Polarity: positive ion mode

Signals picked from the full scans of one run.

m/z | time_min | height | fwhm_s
544.496 | 15.85 | 1.4e1 | 6
530.479 | 15.85 | 9.1e0 | 3
593.590 | 15.86 | 3.4e1 | 3
284.921 | 15.86 | 2.2e1 | 6
659.650 | 15.86 | 1.9e1 | 5
115.969 | 15.86 | 1.7e1 | 9
511.517 | 15.86 | 1.7e1 | 9
570.473 | 15.86 | 1.3e1 | 5
605.587 | 15.86 | 3.8e1 | 8
520.501 | 15.86 | 2.6e1 | 7
561.519 | 15.86 | 2.2e1 | 6
494.471 | 15.86 | 2.1e1 | 5
715.219 | 15.86 | 2.0e1 | 6
136.030 | 15.86 | 1.3e1 | 4
616.584 | 15.87 | 3.8e1 | 9
546.507 | 15.87 | 2.7e1 | 14
621.627 | 15.87 | 2.2e1 | 5
547.516 | 15.87 | 1.7e1 | 4
105.962 | 15.87 | 1.4e1 | 5
102.080 | 15.87 | 7.1e0 | 3
540.555 | 15.88 | 3.8e1 | 5
113.021 | 15.88 | 3.4e1 | 7
628.582 | 15.88 | 2.4e1 | 8
703.691 | 15.88 | 1.0e1 | 5
302.898 | 15.88 | 8.1e0 | 4
101.968 | 15.88 | 8.1e0 | 4
630.608 | 15.89 | 3.5e1 | 5
484.496 | 15.89 | 2.7e1 | 4
690.692 | 15.89 | 2.5e1 | 5
391.299 | 15.89 | 1.7e1 | 3
185.993 | 15.89 | 9.0e0 | 2
642.600 | 15.90 | 2.8e1 | 8
525.525 | 15.90 | 2.4e1 | 3
494.481 | 15.90 | 2.0e1 | 6
103.963 | 15.90 | 2.0e1 | 5
744.733 | 15.90 | 1.2e1 | 5
711.675 | 15.90 | 9.1e0 | 4
464.405 | 15.90 | 9.1e0 | 3
551.537 | 15.91 | 3.3e1 | 4
563.538 | 15.91 | 3.0e1 | 4
600.562 | 15.91 | 2.6e1 | 5
549.519 | 15.91 | 2.6e1 | 4
182.200 | 15.91 | 1.9e1 | 7
728.708 | 15.91 | 1.8e1 | 5
683.641 | 15.91 | 1.2e1 | 5
553.557 | 15.91 | 3.2e1 | 12
539.550 | 15.91 | 3.0e1 | 21
688.682 | 15.91 | 2.7e1 | 4
639.670 | 15.91 | 1.6e1 | 3
514.534 | 15.91 | 1.6e1 | 6
165.996 | 15.91 | 1.4e1 | 6
140.998 | 15.93 | 3.8e1 | 9
508.490 | 15.93 | 2.9e1 | 7
541.549 | 15.93 | 1.9e1 | 6
486.503 | 15.93 | 1.7e1 | 9
716.186 | 15.93 | 1.2e1 | 6
593.597 | 15.94 | 3.2e1 | 3
567.583 | 15.94 | 3.0e1 | 7
675.672 | 15.94 | 1.8e1 | 11
680.701 | 15.94 | 1.7e1 | 5
611.644 | 15.94 | 1.7e1 | 5
482.478 | 15.94 | 1.7e1 | 4
149.031 | 15.94 | 1.4e1 | 6
813.191 | 15.94 | 1.1e1 | 5
478.446 | 15.94 | 9.1e0 | 3
588.556 | 15.95 | 3.8e1 | 7
339.348 | 15.95 | 2.2e1 | 5
677.678 | 15.95 | 2.2e1 | 4
285.312 | 15.95 | 2.1e1 | 6
693.673 | 15.95 | 1.4e1 | 4
224.000 | 15.96 | 4.3e1 | 3
664.680 | 15.96 | 4.2e1 | 10
406.338 | 15.96 | 3.7e1 | 8
609.609 | 15.96 | 2.9e1 | 3
619.598 | 15.96 | 2.7e1 | 4
615.563 | 15.96 | 2.0e1 | 5
544.505 | 15.96 | 1.8e1 | 3
117.964 | 15.96 | 1.0e1 | 7
100.963 | 15.96 | 9.1e0 | 4
157.089 | 15.96 | 8.6e0 | 6
113.018 | 15.97 | 2.7e1 | 10
647.628 | 15.97 | 2.1e1 | 7
528.561 | 15.97 | 1.8e1 | 5
113.967 | 15.97 | 1.1e1 | 4
442.460 | 15.97 | 6.8e0 | 4
610.626 | 15.97 | 3.5e1 | 5
525.531 | 15.97 | 2.7e1 | 5
186.986 | 15.97 | 2.0e1 | 4
659.618 | 15.97 | 1.7e1 | 3
339.369 | 15.97 | 1.5e1 | 3
171.151 | 15.97 | 9.1e0 | 6
438.401 | 15.97 | 8.4e0 | 3
686.664 | 15.98 | 2.6e1 | 8
645.614 | 15.98 | 1.9e1 | 5
519.465 | 15.98 | 1.3e1 | 5
698.671 | 15.99 | 2.1e1 | 7
637.668 | 15.99 | 2.0e1 | 8
542.582 | 15.99 | 1.9e1 | 3
574.538 | 16.00 | 3.3e1 | 19
644.619 | 16.00 | 2.7e1 | 4
633.622 | 16.00 | 2.6e1 | 5
521.483 | 16.00 | 1.8e1 | 5
535.515 | 16.00 | 1.7e1 | 7
712.700 | 16.00 | 1.5e1 | 7
384.360 | 16.00 | 1.5e1 | 7
616.594 | 16.01 | 3.4e1 | 5
607.608 | 16.01 | 3.4e1 | 11
666.689 | 16.01 | 2.5e1 | 7
700.675 | 16.01 | 2.0e1 | 4
532.497 | 16.01 | 1.8e1 | 5
149.027 | 16.01 | 1.1e1 | 3
610.640 | 16.02 | 4.0e1 | 3
520.494 | 16.02 | 2.5e1 | 6
586.543 | 16.02 | 2.3e1 | 5
715.217 | 16.02 | 2.2e1 | 6
301.149 | 16.02 | 9.2e0 | 6
560.519 | 16.02 | 3.6e1 | 4
542.566 | 16.02 | 2.6e1 | 3
480.472 | 16.02 | 1.2e1 | 4
756.756 | 16.02 | 1.0e1 | 4
679.739 | 16.02 | 9.4e0 | 4
526.535 | 16.03 | 3.9e1 | 4
676.682 | 16.03 | 3.3e1 | 8
621.619 | 16.03 | 3.0e1 | 7
629.581 | 16.03 | 2.1e1 | 5
454.438 | 16.03 | 1.0e1 | 6
669.601 | 16.03 | 9.1e0 | 3
102.132 | 16.04 | 2.7e1 | 22
690.703 | 16.04 | 2.6e1 | 6
100.015 | 16.04 | 2.1e1 | 8
140.967 | 16.04 | 1.0e1 | 6
498.509 | 16.05 | 2.8e1 | 13
493.467 | 16.05 | 1.1e1 | 6
244.895 | 16.05 | 8.1e0 | 4
510.514 | 16.06 | 3.9e1 | 9
494.481 | 16.06 | 1.7e1 | 3
142.998 | 16.06 | 1.6e1 | 8
511.507 | 16.06 | 1.2e1 | 5
183.973 | 16.06 | 1.1e1 | 4
505.462 | 16.06 | 1.1e1 | 7
113.966 | 16.06 | 1.1e1 | 3
225.008 | 16.06 | 5.1e0 | 5
522.520 | 16.07 | 3.5e1 | 4
223.995 | 16.07 | 3.2e1 | 5
706.706 | 16.07 | 2.3e1 | 8
707.717 | 16.07 | 1.7e1 | 4
468.468 | 16.07 | 1.2e1 | 4
660.642 | 16.08 | 4.1e1 | 12
591.574 | 16.08 | 4.0e1 | 16
563.555 | 16.08 | 2.9e1 | 5
589.553 | 16.08 | 2.8e1 | 8
186.991 | 16.08 | 2.6e1 | 5
560.528 | 16.08 | 2.5e1 | 6
663.660 | 16.08 | 1.9e1 | 4
570.484 | 16.08 | 1.6e1 | 7
141.964 | 16.08 | 4.3e1 | 5
602.573 | 16.08 | 4.2e1 | 12
642.600 | 16.08 | 3.2e1 | 7
623.625 | 16.08 | 2.9e1 | 4
539.540 | 16.08 | 2.6e1 | 8
506.470 | 16.08 | 2.3e1 | 5
692.708 | 16.08 | 2.3e1 | 10
525.546 | 16.08 | 1.9e1 | 5
559.495 | 16.08 | 1.7e1 | 4
732.673 | 16.08 | 1.2e1 | 4
601.552 | 16.09 | 2.3e1 | 6
359.259 | 16.09 | 1.0e1 | 5
301.161 | 16.09 | 8.5e0 | 5
163.999 | 16.09 | 5.1e0 | 3
620.614 | 16.10 | 4.0e1 | 3
644.626 | 16.10 | 3.5e1 | 5
621.626 | 16.10 | 2.8e1 | 4
549.521 | 16.10 | 2.6e1 | 3
555.591 | 16.10 | 1.9e1 | 6
649.653 | 16.10 | 1.7e1 | 6
557.494 | 16.10 | 1.1e1 | 6
494.820 | 16.10 | 9.7e0 | 5
567.578 | 16.11 | 4.3e1 | 6
628.582 | 16.11 | 3.1e1 | 14
142.097 | 16.11 | 5.0e0 | 6
632.628 | 16.12 | 3.9e1 | 4
593.594 | 16.12 | 2.8e1 | 4
583.610 | 16.12 | 2.3e1 | 7
715.204 | 16.12 | 2.2e1 | 3
110.024 | 16.12 | 2.1e1 | 5
705.690 | 16.12 | 1.6e1 | 5
105.957 | 16.12 | 1.3e1 | 11
650.668 | 16.13 | 3.8e1 | 3
549.527 | 16.13 | 2.8e1 | 8
637.640 | 16.13 | 2.3e1 | 5
714.666 | 16.13 | 1.5e1 | 8
718.727 | 16.13 | 1.4e1 | 4
756.724 | 16.13 | 1.4e1 | 4
492.458 | 16.13 | 1.2e1 | 4
259.156 | 16.13 | 9.0e0 | 6
648.649 | 16.13 | 4.4e1 | 8
526.542 | 16.13 | 3.9e1 | 8
633.631 | 16.13 | 2.8e1 | 5
702.675 | 16.13 | 2.7e1 | 4
586.536 | 16.13 | 2.3e1 | 6
